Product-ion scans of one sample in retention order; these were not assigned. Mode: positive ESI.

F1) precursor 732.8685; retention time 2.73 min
127.0563,"260"
239.1133,"171"
244.1099,"1000"
297.1457,"364"
331.1530,"340"
337.6592,"181"
380.2043,"181"
475.9121,"204"
477.2575,"197"
504.9013,"176"
536.5839,"183"
537.5998,"171"
569.5941,"169"
591.9418,"211"

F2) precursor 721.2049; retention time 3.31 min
119.9684,"72"
129.1003,"57"
166.8980,"62"
213.0399,"183"
214.0443,"66"
226.0980,"65"
228.0896,"63"
294.1072,"67"
352.1903,"57"
360.1894,"57"
372.0876,"1000"
373.0911,"113"
380.2326,"57"
668.3561,"67"

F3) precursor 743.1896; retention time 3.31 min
157.0730,"88"
215.0810,"78"
233.1649,"88"
245.1050,"88"
252.1140,"77"
283.1248,"92"
343.7022,"81"
355.1476,"78"
373.0856,"79"
394.0721,"1000"
395.0769,"187"
396.0714,"120"
477.2439,"78"
493.3197,"81"

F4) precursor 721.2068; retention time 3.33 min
160.0181,"45"
177.0845,"53"
182.0015,"82"
200.0232,"60"
213.0425,"159"
294.1095,"100"
327.3207,"53"
372.0883,"1000"
373.0922,"250"
374.1425,"57"
380.1420,"46"
411.9842,"45"
423.7240,"52"
688.4142,"47"

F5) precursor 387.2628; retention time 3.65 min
128.9288,"86"
135.0483,"94"
161.1004,"88"
164.9083,"105"
178.0961,"423"
186.9414,"94"
205.1106,"1000"
206.1123,"127"
207.1205,"135"
249.0867,"85"
256.1202,"86"
260.0230,"101"
276.0943,"91"
294.9987,"110"

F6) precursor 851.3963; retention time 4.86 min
86.0687,"38"
176.0412,"40"
184.0525,"44"
211.0794,"41"
250.9101,"49"
256.8049,"49"
437.1872,"1000"
438.1899,"347"
439.1875,"202"
455.1951,"54"
496.1947,"51"
517.8000,"40"
601.0016,"42"
808.0049,"67"

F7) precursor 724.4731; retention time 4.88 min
183.1820,"33"
216.9603,"34"
293.2021,"33"
310.2593,"157"
311.2692,"38"
315.2382,"31"
437.1859,"1000"
437.2491,"37"
438.1908,"233"
439.1894,"72"
441.2002,"53"
470.8044,"34"
474.1663,"30"
568.6649,"31"

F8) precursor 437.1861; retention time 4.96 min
117.0355,"40"
121.0053,"42"
164.9007,"33"
184.0494,"34"
240.0981,"33"
286.2716,"37"
290.1496,"38"
303.1076,"131"
337.0931,"33"
356.8359,"34"
376.0524,"38"
383.2649,"38"
404.0097,"33"
437.1848,"1000"

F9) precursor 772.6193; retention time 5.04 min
146.9597,"124"
166.0388,"116"
184.0508,"1000"
274.1191,"112"
333.9581,"118"
409.1660,"191"
437.1776,"136"
438.1871,"162"
555.9792,"132"
571.0182,"116"
574.8582,"134"
594.5273,"114"
631.6863,"134"
772.6274,"132"

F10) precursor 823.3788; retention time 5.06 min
184.0534,"109"
268.9268,"71"
293.9616,"62"
374.6890,"65"
395.3102,"61"
403.6902,"74"
407.7827,"67"
408.9356,"60"
409.1568,"110"
421.2603,"66"
437.1848,"1000"
438.1903,"286"
483.0074,"57"
763.6525,"64"

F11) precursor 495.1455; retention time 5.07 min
121.0053,"85"
228.9855,"72"
252.9895,"97"
303.1036,"212"
308.7558,"85"
328.9775,"87"
359.1493,"92"
365.1570,"81"
381.0964,"79"
408.0477,"84"
437.1858,"1000"
437.2627,"85"
438.1900,"227"
438.2431,"82"

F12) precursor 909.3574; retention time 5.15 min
119.0512,"82"
175.0111,"69"
212.0885,"66"
253.8630,"69"
283.0068,"66"
294.0979,"72"
365.1075,"78"
437.1878,"1000"
438.1899,"266"
439.1877,"147"
480.1106,"74"
495.1437,"144"
496.1558,"95"
868.3393,"66"

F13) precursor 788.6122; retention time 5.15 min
97.0688,"106"
98.9469,"106"
109.0721,"116"
119.0533,"104"
184.0496,"1000"
185.0528,"285"
210.9608,"147"
372.1610,"174"
437.1807,"732"
603.5610,"124"
605.5450,"564"
606.5437,"174"
607.5640,"106"
788.6182,"185"

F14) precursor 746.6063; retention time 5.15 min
119.0548,"158"
120.0513,"106"
162.0205,"137"
184.0511,"1000"
184.0979,"104"
185.0508,"165"
203.0121,"114"
203.1339,"135"
213.0944,"106"
306.7538,"109"
337.0925,"378"
337.1588,"152"
415.2006,"145"
437.1862,"721"

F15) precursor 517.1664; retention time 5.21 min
103.0880,"135"
147.0512,"125"
148.9743,"127"
169.0162,"137"
184.0493,"108"
233.0132,"131"
259.1100,"121"
281.9788,"168"
292.8240,"121"
324.8365,"123"
356.9033,"115"
377.2212,"129"
438.1925,"123"
517.1672,"1000"

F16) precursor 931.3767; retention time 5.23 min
219.9367,"94"
256.8014,"99"
286.9817,"85"
339.2829,"93"
357.1963,"111"
437.1832,"273"
517.1658,"1000"
517.9487,"88"
518.1711,"375"
519.1736,"226"
521.1114,"99"
533.2065,"85"
599.3061,"121"
611.7457,"85"

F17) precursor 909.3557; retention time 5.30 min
80.9102,"26"
419.1246,"26"
437.1861,"1000"
437.7165,"27"
438.1869,"335"
439.1895,"57"
471.1552,"31"
491.1250,"52"
495.1448,"176"
496.1553,"117"
497.1405,"55"
499.1533,"35"
499.2970,"32"
509.1459,"26"

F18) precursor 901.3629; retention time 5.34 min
140.0360,"119"
242.0891,"138"
247.1106,"117"
251.0357,"132"
313.0074,"138"
437.1864,"1000"
438.1882,"352"
449.3486,"113"
471.1751,"195"
489.1296,"341"
507.1331,"245"
628.5438,"128"
866.0676,"119"
901.3696,"201"

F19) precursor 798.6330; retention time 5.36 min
65.0262,"74"
110.0691,"112"
184.0508,"1000"
185.0527,"119"
194.9762,"89"
203.1566,"99"
337.0912,"152"
362.9151,"73"
384.2852,"74"
415.1903,"78"
437.1845,"166"
537.3553,"74"
737.5295,"84"
796.5418,"96"

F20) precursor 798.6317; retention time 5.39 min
86.0661,"124"
98.0233,"132"
134.9720,"113"
140.0383,"134"
154.0624,"111"
184.0512,"1000"
185.0542,"122"
219.1535,"143"
323.1562,"155"
437.1852,"398"
438.2000,"145"
485.1458,"126"
795.5393,"136"
798.6239,"113"

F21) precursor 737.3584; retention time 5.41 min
120.0141,"157"
127.1220,"148"
132.9650,"133"
210.0606,"131"
235.0722,"133"
256.8012,"131"
313.3485,"131"
320.9603,"144"
323.1487,"1000"
324.1493,"222"
325.1947,"135"
437.1897,"782"
438.1918,"207"
551.5158,"137"

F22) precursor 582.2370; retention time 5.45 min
120.0578,"92"
147.9882,"83"
164.9006,"94"
168.0134,"111"
261.1590,"83"
269.1190,"83"
303.1065,"91"
304.1096,"145"
340.2209,"104"
381.9387,"107"
437.1848,"1000"
438.1906,"139"
439.1920,"88"
449.1464,"91"

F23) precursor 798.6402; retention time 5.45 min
119.0511,"129"
124.9656,"120"
179.0053,"77"
184.0509,"1000"
185.0498,"78"
194.9765,"67"
198.8383,"75"
219.1531,"164"
220.1550,"75"
374.1040,"65"
421.2519,"70"
437.1822,"202"
438.1895,"118"
736.5266,"73"

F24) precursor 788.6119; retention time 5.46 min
83.0042,"31"
146.9564,"40"
184.0506,"1000"
184.0788,"34"
265.2352,"32"
437.1886,"109"
437.2822,"35"
438.1909,"35"
441.1902,"31"
603.5328,"92"
605.5468,"285"
606.5524,"277"
635.9258,"39"
788.6117,"79"

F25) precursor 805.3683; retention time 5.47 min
120.9420,"54"
184.0495,"155"
185.0894,"51"
219.1555,"50"
362.2667,"43"
391.1583,"67"
391.2537,"44"
435.8242,"50"
437.1159,"43"
437.1852,"1000"
437.2464,"58"
438.1883,"404"
439.1951,"45"
634.9987,"43"

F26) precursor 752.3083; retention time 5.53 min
184.0500,"148"
186.0447,"47"
234.2227,"60"
317.1928,"46"
335.8678,"49"
337.0932,"342"
338.0969,"85"
339.0816,"46"
437.1861,"1000"
438.1931,"222"
439.1883,"81"
577.5205,"66"
578.5227,"70"
711.5394,"48"

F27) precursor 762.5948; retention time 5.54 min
86.0594,"144"
120.0447,"147"
130.0533,"135"
140.0384,"133"
176.0436,"133"
184.0505,"1000"
185.0528,"216"
203.0433,"153"
251.1083,"135"
358.0385,"142"
437.1832,"224"
451.2038,"144"
548.2672,"147"
647.0370,"131"

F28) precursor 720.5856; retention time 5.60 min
184.0504,"1000"
185.0522,"87"
265.1484,"107"
299.9327,"98"
308.1516,"85"
309.2379,"92"
337.0936,"132"
338.0939,"98"
407.9832,"107"
414.2673,"85"
421.1786,"93"
495.0746,"88"
552.5065,"87"
656.7874,"95"

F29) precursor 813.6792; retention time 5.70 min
120.0491,"158"
184.0503,"1000"
185.0527,"222"
207.9781,"385"
208.9874,"161"
210.0233,"170"
274.0730,"168"
292.0941,"161"
366.1241,"151"
630.5421,"192"
810.5962,"388"
811.5994,"326"
811.6662,"250"
813.6818,"170"

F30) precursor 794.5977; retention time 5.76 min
106.1020,"159"
124.9701,"231"
131.0439,"145"
137.1057,"181"
184.0509,"1000"
286.9953,"143"
339.2732,"147"
341.2945,"163"
605.5443,"441"
606.5541,"384"
607.5515,"157"
608.5552,"179"
735.5376,"231"
794.6062,"189"

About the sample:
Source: Homo sapiens
MS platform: maXis
Sample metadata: material: mouth rinse; method: C18 reversed-phase, positive ESI, maXis qTOF
Dataset: Cross Sectional CF Sputum Samples
